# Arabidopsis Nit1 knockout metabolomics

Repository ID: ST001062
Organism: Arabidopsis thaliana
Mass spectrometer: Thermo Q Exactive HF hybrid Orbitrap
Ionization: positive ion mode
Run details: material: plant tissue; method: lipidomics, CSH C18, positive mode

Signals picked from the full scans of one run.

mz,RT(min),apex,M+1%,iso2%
981.7173,3.20,5.6e5,-,-
803.4936,3.20,3.8e5,-,-
443.2689,3.20,3.2e5,-,-
600.4178,3.21,3.5e6,-,-
828.4943,3.21,2.7e6,55,-
787.4926,3.21,1.6e6,39,13
150.3536,3.21,1.1e6,-,-
150.3575,3.21,7.6e5,-,-
833.4505,3.21,6.7e5,-,-
150.6044,3.21,5.1e5,-,-
385.3108,3.21,3.8e5,-,-
150.6083,3.21,3.6e5,-,-
848.0789,3.21,3.4e5,-,-
951.5669,3.21,4.9e5,-,-
310.3109,3.22,3.3e6,20,-
780.5269,3.22,2.6e6,47,20
666.4718,3.22,2.2e6,45,-
812.5449,3.22,2.0e6,43,18
722.4770,3.22,1.4e6,49,-
325.2209,3.22,8.1e5,-,-
206.0896,3.22,7.9e5,-,-
688.4541,3.22,7.7e5,50,-
281.1654,3.22,6.1e5,-,-
410.7788,3.22,5.8e5,66,-
301.1413,3.23,2.2e6,20,-
436.3427,3.23,2.0e6,31,-
413.2668,3.23,1.7e6,25,-
820.5498,3.23,9.4e5,-,-
366.2644,3.23,8.7e5,-,-
818.5305,3.23,7.6e5,54,-
852.5371,3.23,4.2e5,-,-
816.5176,3.23,4.0e5,20,-
830.5553,3.24,2.6e6,56,16
806.4568,3.24,1.6e6,51,-
975.5664,3.24,1.3e6,59,27
565.4050,3.24,7.8e5,43,-
754.4668,3.24,4.0e5,-,-
479.3935,3.24,3.2e5,-,-
181.1225,3.24,1.9e6,12,-
190.6196,3.24,1.1e6,-,-
190.6252,3.24,7.2e5,-,-
190.8704,3.24,5.0e5,-,-
800.4455,3.24,4.6e5,65,-
827.4930,3.24,4.6e5,-,-
812.5015,3.24,4.4e5,-,-
527.3375,3.25,9.6e5,-,-
786.5287,3.25,9.0e5,36,-
781.4658,3.25,4.8e5,60,-
449.2858,3.25,3.4e5,-,-
1087.2567,3.25,3.3e5,-,-
829.5096,3.26,1.4e6,52,18
1077.2450,3.26,7.3e5,210,-
821.5529,3.26,4.7e5,-,-
810.5277,3.26,3.5e5,-,-
506.3392,3.26,6.4e5,-,-
557.4434,3.27,3.7e6,64,-
773.5210,3.27,2.6e6,36,-
489.3133,3.27,2.2e6,33,-
599.4100,3.27,1.8e6,-,-
431.3887,3.27,1.7e6,-,-
365.3238,3.27,1.6e6,-,-
791.5507,3.27,1.4e6,45,-
285.2789,3.27,1.1e6,-,-
970.6098,3.27,9.8e5,69,-
770.4971,3.27,9.1e5,-,-
754.5005,3.27,9.0e5,59,-
604.4354,3.27,8.9e5,-,-
249.2580,3.27,7.2e5,-,-
752.4870,3.27,6.8e5,-,-
770.5346,3.27,5.6e5,-,-
393.2790,3.27,5.5e5,-,-
848.5808,3.27,5.2e5,65,-
801.5772,3.27,4.9e5,-,-
184.8985,3.27,4.8e5,-,-
785.5994,3.27,4.8e5,-,-
580.3803,3.27,4.6e5,-,-
846.5659,3.27,4.3e5,-,-
150.3573,3.27,3.8e5,-,-
404.3732,3.27,3.5e5,-,-
660.4607,3.28,2.2e6,48,-
623.4077,3.28,2.1e6,48,-
736.5984,3.28,1.9e6,96,-
682.4668,3.28,1.4e6,-,-
156.1134,3.28,1.2e6,-,-
140.0684,3.28,1.0e6,-,-
723.6332,3.28,8.7e5,-,-
471.3815,3.28,8.2e5,-,-
771.5395,3.28,5.5e5,-,-
747.5941,3.28,5.1e5,37,-
776.5087,3.29,3.1e6,49,22
1055.5844,3.29,7.3e5,-,-
589.4104,3.29,5.4e5,-,-
981.7164,3.29,4.0e5,-,-
335.2586,3.29,1.3e6,-,-
304.2639,3.29,8.8e5,-,-
790.5585,3.29,7.5e5,-,-
420.2901,3.29,5.7e5,-,-
585.4532,3.29,4.1e5,-,-
758.4740,3.30,2.3e6,60,18
806.5388,3.30,1.6e6,60,-
787.4950,3.30,1.5e6,-,-
798.5657,3.30,1.4e6,42,11
810.4904,3.30,9.4e5,-,-
744.5178,3.30,6.7e5,-,-
718.4815,3.30,4.0e5,-,-
804.5397,3.30,3.9e5,-,-
627.4629,3.30,3.3e5,49,-
567.4205,3.31,2.6e6,43,-
336.3264,3.31,1.1e6,-,-
856.5716,3.31,9.2e5,48,-
449.2858,3.31,8.2e5,-,-
1072.9145,3.31,7.6e5,-,-
427.7813,3.31,6.3e5,38,-
443.2689,3.31,4.3e5,-,-
1066.2381,3.31,1.6e6,245,-
568.3805,3.31,4.2e5,42,-
817.4728,3.32,1.5e6,47,18
419.2948,3.32,6.3e5,-,-
756.4820,3.32,5.0e5,33,-
441.7968,3.33,6.0e5,48,-
353.2479,3.33,4.8e5,23,-
324.2174,3.33,3.8e6,21,-
628.1959,3.33,1.0e6,56,40
815.5282,3.33,7.0e5,59,-
854.5936,3.33,3.7e5,-,-
788.5449,3.34,1.2e6,39,-
730.4677,3.34,4.8e5,41,-
882.5874,3.34,4.8e5,52,-
366.2643,3.35,8.4e5,-,-
440.7892,3.35,3.3e5,-,-
242.1210,3.36,5.0e5,-,-
664.4560,3.36,4.8e5,31,-
312.3266,3.37,4.0e5,-,-
259.1478,3.37,3.5e5,-,-
214.1090,3.37,3.2e5,-,-
131.1631,3.38,1.0e6,-,-
302.1450,3.38,8.7e5,-,-
813.5139,3.38,7.4e5,83,-
401.3421,3.38,5.6e5,30,-
507.3665,3.38,3.2e5,32,-
226.9516,3.39,3.7e5,-,-
420.7735,3.39,3.3e5,60,-
686.4770,3.39,5.4e5,42,-
788.5447,3.40,1.3e6,-,-
652.4795,3.40,9.0e5,44,-
657.4350,3.40,6.8e5,44,-
840.5395,3.40,5.7e5,45,-
680.5108,3.40,3.2e5,-,-
765.4563,3.41,1.6e6,46,20
760.5011,3.41,6.9e5,55,-
584.4211,3.41,6.2e5,-,-
565.4050,3.41,4.5e5,53,-
746.4981,3.41,4.4e5,39,25
681.4947,3.41,4.0e5,86,-
815.5641,3.41,3.2e5,40,-
830.5105,3.42,1.1e6,49,-
583.4155,3.42,8.7e5,-,-
846.5145,3.42,7.8e5,-,-
569.4579,3.42,7.3e5,-,-
851.4699,3.42,6.9e5,-,-
776.5090,3.42,5.9e5,37,-
582.4072,3.42,5.6e5,-,-
659.4828,3.42,5.2e5,-,-
829.4867,3.42,3.7e5,-,-
419.7657,3.42,3.5e5,73,-
835.4653,3.42,3.4e5,-,-
308.2077,3.42,3.3e5,-,-
214.1019,3.42,1.3e6,-,-
214.0804,3.42,1.3e6,-,-
794.5322,3.42,6.0e5,-,-
214.1470,3.42,3.5e5,-,-
141.0006,3.43,3.6e6,9,-
772.5498,3.43,3.5e6,49,-
678.4949,3.43,1.0e6,-,-
411.7866,3.43,5.8e5,61,-
587.4670,3.44,2.1e6,46,-
605.4789,3.44,1.6e6,-,-
730.4668,3.44,1.0e6,-,-
216.0949,3.44,7.7e5,-,-
767.5310,3.44,7.4e5,-,-
214.1057,3.44,4.5e5,-,-
363.2689,3.44,3.5e5,-,-
307.2424,3.45,2.5e6,33,-
429.3158,3.45,1.5e6,-,-
471.3626,3.45,1.5e6,50,-
321.2579,3.45,8.2e5,-,-
430.3197,3.45,7.3e5,-,-
333.2581,3.45,7.2e5,-,-
145.1014,3.45,6.9e5,-,-
267.2108,3.45,5.2e5,-,-
335.2588,3.45,4.7e5,-,-
135.1169,3.45,4.5e5,-,-
165.0701,3.45,4.3e5,-,-
157.1014,3.45,4.2e5,-,-
796.5499,3.45,3.7e6,40,-
492.4048,3.45,3.6e6,30,-
137.8571,3.45,3.3e6,-,-
345.2582,3.45,2.9e6,27,-
876.1338,3.45,2.9e6,53,-
549.4109,3.45,2.9e6,-,-
